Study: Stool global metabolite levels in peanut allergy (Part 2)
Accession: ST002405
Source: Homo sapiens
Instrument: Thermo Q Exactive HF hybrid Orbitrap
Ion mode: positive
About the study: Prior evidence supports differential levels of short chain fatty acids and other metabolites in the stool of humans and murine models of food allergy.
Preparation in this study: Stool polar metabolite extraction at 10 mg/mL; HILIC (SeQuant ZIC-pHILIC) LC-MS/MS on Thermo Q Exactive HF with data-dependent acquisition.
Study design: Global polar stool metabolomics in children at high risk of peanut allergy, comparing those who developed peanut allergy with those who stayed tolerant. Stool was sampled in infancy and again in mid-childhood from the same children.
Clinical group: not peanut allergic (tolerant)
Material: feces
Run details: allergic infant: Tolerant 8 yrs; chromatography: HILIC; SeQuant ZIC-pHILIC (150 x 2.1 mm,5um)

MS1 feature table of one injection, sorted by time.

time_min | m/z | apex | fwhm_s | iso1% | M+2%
17.66 | 133.070 | 3.1e5 | 16 | - | -
17.66 | 190.164 | 1.4e5 | 6 | - | -
17.68 | 191.139 | 6.6e5 | 17 | - | -
17.68 | 204.135 | 2.9e5 | 11 | - | -
17.74 | 171.113 | 1.5e5 | 17 | - | -
17.76 | 80.037 | 1.6e5 | 16 | - | -
17.80 | 133.125 | 1.4e5 | 14 | - | -
17.82 | 188.176 | 2.1e5 | 20 | - | -
17.84 | 148.061 | 2.3e5 | 6 | - | -
17.84 | 171.114 | 1.5e5 | 6 | - | -
17.84 | 354.287 | 1.3e5 | 9 | - | -
17.89 | 80.037 | 1.6e5 | 8 | - | -
17.98 | 216.134 | 2.2e5 | 21 | 9 | -
18.00 | 146.981 | 1.9e5 | 41 | - | -
18.02 | 216.135 | 2.1e5 | 20 | 9 | -
18.02 | 104.127 | 1.9e5 | 17 | - | -
18.04 | 80.063 | 1.8e5 | 11 | 7 | 13
18.04 | 122.007 | 1.5e5 | 8 | - | -
18.04 | 70.066 | 1.5e5 | 14 | - | -
18.04 | 247.183 | 1.4e5 | 22 | - | -
18.06 | 130.087 | 4.7e5 | 21 | - | -
18.17 | 120.973 | 1.4e5 | 24 | - | -
18.19 | 80.037 | 1.6e5 | 9 | - | -
18.26 | 97.992 | 3.7e5 | 36 | - | -
18.30 | 117.092 | 2.3e5 | 13 | - | -
18.30 | 80.063 | 1.8e5 | 4 | - | -
18.30 | 80.038 | 1.4e5 | 5 | - | -
18.34 | 146.981 | 1.9e5 | 33 | - | -
18.40 | 171.150 | 1.4e5 | 17 | - | -
18.43 | 246.182 | 2.8e5 | 5 | - | -
18.45 | 168.947 | 1.5e5 | 44 | - | -
18.45 | 80.063 | 1.4e5 | 9 | - | -
18.47 | 133.585 | 5.5e5 | 27 | - | -
18.47 | 120.973 | 1.4e5 | 16 | - | -
18.53 | 80.063 | 1.5e5 | 12 | - | -
18.55 | 266.161 | 7.0e5 | 25 | 5 | -
18.55 | 117.092 | 1.4e5 | 21 | - | -
18.55 | 80.063 | 1.4e5 | 5 | - | -
18.55 | 171.150 | 1.4e5 | 17 | - | -
18.62 | 294.167 | 1.4e5 | 22 | - | -
18.67 | 80.037 | 1.6e5 | 8 | - | -
18.69 | 97.992 | 3.6e5 | 49 | - | -
18.69 | 163.134 | 1.7e5 | 6 | - | -
18.73 | 151.626 | 2.5e5 | 6 | - | -
18.73 | 178.108 | 2.1e5 | 20 | - | -
18.73 | 122.007 | 1.5e5 | 43 | - | -
18.75 | 168.947 | 1.7e5 | 18 | - | -
18.75 | 148.117 | 1.6e5 | 11 | - | -
18.75 | 120.973 | 1.4e5 | 11 | 11 | -
18.82 | 80.063 | 1.7e5 | 19 | - | -
18.86 | 95.061 | 3.1e5 | 32 | - | -
18.86 | 80.037 | 1.6e5 | 11 | - | -
18.88 | 117.092 | 1.4e5 | 17 | - | -
18.96 | 104.127 | 3.8e5 | 78 | - | -
18.96 | 146.981 | 1.5e5 | 17 | - | -
18.98 | 86.111 | 1.3e5 | 5 | - | -
19.01 | 80.037 | 1.8e5 | 17 | - | -
19.01 | 132.113 | 1.5e5 | 8 | - | -
19.03 | 86.083 | 1.5e5 | 27 | - | -
19.03 | 159.150 | 1.4e5 | 17 | - | -
19.05 | 146.981 | 1.8e5 | 11 | - | -
19.09 | 147.145 | 3.1e5 | 8 | - | -
19.09 | 86.112 | 1.4e5 | 21 | - | -
19.13 | 171.125 | 2.9e5 | 9 | - | -
19.17 | 80.063 | 2.4e5 | 15 | - | -
19.20 | 151.626 | 2.5e5 | 25 | - | -
19.20 | 163.133 | 2.3e5 | 25 | - | -
19.20 | 161.129 | 1.6e5 | 28 | - | -
19.20 | 359.162 | 1.6e5 | 26 | 9 | -
19.22 | 171.124 | 3.6e5 | 24 | - | -
19.22 | 128.071 | 2.4e5 | 9 | - | -
19.22 | 117.092 | 1.6e5 | 24 | - | -
19.22 | 214.092 | 1.6e5 | 67 | - | -
19.24 | 147.081 | 8.3e5 | 20 | - | -
19.24 | 147.144 | 3.5e5 | 8 | 18 | -
19.24 | 80.037 | 2.0e5 | 42 | - | -
19.28 | 171.113 | 1.5e5 | 13 | - | -
19.30 | 293.218 | 7.5e5 | 20 | 11 | -
19.30 | 213.098 | 3.0e5 | 41 | - | -
19.30 | 315.199 | 2.5e5 | 22 | 8 | -
19.30 | 171.149 | 1.8e5 | 23 | - | -
19.30 | 146.689 | 1.7e5 | 14 | - | -
19.30 | 337.180 | 1.5e5 | 24 | - | -
19.30 | 147.538 | 1.5e5 | 5 | - | -
19.32 | 129.103 | 6.6e5 | 21 | - | -
19.32 | 159.150 | 1.5e5 | 17 | - | -
19.34 | 358.199 | 4.2e5 | 27 | - | -
19.36 | 319.162 | 3.8e5 | 28 | 18 | -
19.36 | 358.202 | 3.4e5 | 29 | - | -
19.36 | 213.099 | 3.0e5 | 74 | - | -
19.36 | 163.133 | 2.3e5 | 20 | - | -
19.36 | 161.129 | 1.9e5 | 16 | - | -
19.36 | 171.113 | 1.8e5 | 21 | - | -
19.36 | 147.094 | 1.3e5 | 19 | - | -
19.38 | 214.090 | 1.6e5 | 50 | - | -
19.38 | 147.131 | 1.4e5 | 21 | - | -
19.38 | 171.150 | 1.4e5 | 7 | - | -
19.42 | 315.202 | 1.7e5 | 6 | 23 | -
19.46 | 191.077 | 6.7e5 | 41 | - | -
19.46 | 115.087 | 4.2e5 | 27 | - | -
19.46 | 85.085 | 3.1e5 | 26 | - | -
19.46 | 319.151 | 2.0e5 | 20 | 19 | -
19.49 | 159.150 | 1.6e5 | 14 | - | -
19.50 | 147.081 | 4.7e5 | 8 | - | -
19.50 | 319.148 | 2.0e5 | 23 | 13 | -
19.50 | 146.981 | 1.5e5 | 11 | - | -
19.53 | 80.063 | 1.6e5 | 5 | - | -
19.61 | 147.146 | 2.7e5 | 9 | - | -
19.61 | 80.063 | 1.8e5 | 7 | - | -
19.67 | 146.118 | 6.8e5 | 21 | - | -
19.69 | 116.071 | 4.5e5 | 42 | 5 | -
19.69 | 234.078 | 2.1e5 | 56 | - | -
19.71 | 118.087 | 7.8e5 | 164 | - | -
19.71 | 146.981 | 1.5e5 | 18 | - | -
19.80 | 191.077 | 1.9e5 | 9 | - | -
19.80 | 191.103 | 1.4e5 | 8 | - | -
19.80 | 80.037 | 1.4e5 | 4 | - | -
19.82 | 146.981 | 1.7e5 | 32 | - | -
19.84 | 104.071 | 5.3e5 | 353 | - | -
19.86 | 100.076 | 7.4e5 | 133 | 2 | -
19.86 | 171.150 | 1.5e5 | 27 | 9 | -
19.92 | 80.037 | 1.6e5 | 6 | - | -
19.97 | 169.096 | 1.5e5 | 11 | - | -
19.97 | 148.117 | 1.5e5 | 10 | - | -
19.97 | 80.063 | 1.4e5 | 10 | 9 | -
20.01 | 111.092 | 1.4e5 | 29 | - | -
20.03 | 171.150 | 1.5e5 | 13 | - | -
20.03 | 122.007 | 1.3e5 | 28 | - | -
20.07 | 80.038 | 1.4e5 | 6 | - | -
20.12 | 80.037 | 1.7e5 | 5 | - | -
20.16 | 80.038 | 1.5e5 | 9 | - | -
20.24 | 80.037 | 1.5e5 | 8 | - | -
20.29 | 80.038 | 1.7e5 | 4 | - | -
20.29 | 168.947 | 1.6e5 | 8 | - | -
20.29 | 133.098 | 1.4e5 | 24 | - | -
20.31 | 170.129 | 1.4e5 | 10 | - | -
20.39 | 80.037 | 1.8e5 | 18 | - | -
20.41 | 145.134 | 3.1e5 | 32 | - | -
20.41 | 184.125 | 2.0e5 | 14 | - | -
20.41 | 171.113 | 1.7e5 | 28 | 9 | -
20.41 | 146.981 | 1.6e5 | 12 | - | -
20.41 | 137.985 | 1.3e5 | 19 | - | -
20.43 | 171.150 | 2.0e5 | 46 | - | -
20.43 | 189.180 | 1.5e5 | 23 | - | -
20.43 | 170.129 | 1.4e5 | 10 | - | -
20.45 | 80.063 | 1.5e5 | 14 | - | -
20.52 | 184.125 | 2.0e5 | 10 | - | -
20.54 | 120.973 | 1.4e5 | 22 | - | -
20.58 | 163.133 | 2.8e5 | 70 | - | -
20.58 | 168.946 | 1.9e5 | 51 | - | -
20.62 | 117.092 | 1.9e5 | 9 | - | -
20.62 | 80.037 | 1.6e5 | 11 | - | -
20.64 | 214.130 | 5.7e5 | 18 | - | -
20.64 | 146.981 | 1.7e5 | 14 | - | -
20.64 | 186.944 | 1.5e5 | 24 | - | -
20.64 | 80.063 | 1.4e5 | 6 | - | -
20.73 | 80.063 | 1.7e5 | 16 | - | -
20.79 | 244.141 | 2.0e5 | 30 | 10 | -
20.79 | 120.973 | 1.6e5 | 15 | - | -
20.81 | 80.063 | 1.3e5 | 8 | - | -
20.83 | 80.063 | 1.5e5 | 5 | - | -
20.86 | 244.139 | 2.3e5 | 34 | 8 | -
20.86 | 214.131 | 2.1e5 | 9 | - | -
20.86 | 137.984 | 1.4e5 | 8 | - | -
20.88 | 145.134 | 2.2e5 | 5 | - | -
20.96 | 146.981 | 1.6e5 | 23 | - | -
21.00 | 145.134 | 2.1e5 | 10 | - | -
21.00 | 171.150 | 2.0e5 | 40 | - | -
21.00 | 80.063 | 1.7e5 | 4 | - | -
21.00 | 189.135 | 1.4e5 | 22 | 4 | -
21.02 | 117.092 | 2.1e5 | 13 | - | -
21.05 | 80.063 | 1.7e5 | 6 | - | -
21.11 | 163.133 | 2.5e5 | 29 | - | -
21.11 | 80.037 | 1.4e5 | 6 | - | -
21.13 | 145.134 | 2.4e5 | 18 | - | -
21.13 | 120.973 | 1.7e5 | 30 | - | -
21.13 | 189.180 | 1.5e5 | 12 | 7 | -
21.15 | 80.037 | 1.5e5 | 23 | - | -
21.19 | 189.179 | 1.5e5 | 15 | 7 | -
21.19 | 168.947 | 1.4e5 | 24 | - | -
21.21 | 80.063 | 1.6e5 | 6 | - | -
21.28 | 122.007 | 1.6e5 | 17 | - | -
21.30 | 80.063 | 1.6e5 | 22 | - | -
21.32 | 80.037 | 1.5e5 | 5 | - | -
21.38 | 122.007 | 1.4e5 | 11 | 15 | 15
21.41 | 168.947 | 1.6e5 | 23 | - | -
21.43 | 145.134 | 1.9e5 | 24 | - | -
21.53 | 163.133 | 2.0e5 | 13 | - | -
21.53 | 80.037 | 1.6e5 | 8 | 9 | -
21.60 | 163.133 | 2.2e5 | 8 | 7 | -
21.60 | 80.038 | 1.6e5 | 4 | - | -
21.60 | 120.973 | 1.5e5 | 29 | 17 | -
21.62 | 146.981 | 1.4e5 | 13 | - | -
21.64 | 112.088 | 2.6e5 | 34 | - | -
21.64 | 189.179 | 2.2e5 | 29 | - | -
21.66 | 122.007 | 1.6e5 | 18 | - | -
21.66 | 80.037 | 1.6e5 | 10 | - | -
21.68 | 80.063 | 1.5e5 | 5 | - | -
21.74 | 163.133 | 2.1e5 | 5 | - | -
21.77 | 117.092 | 1.7e5 | 22 | - | -
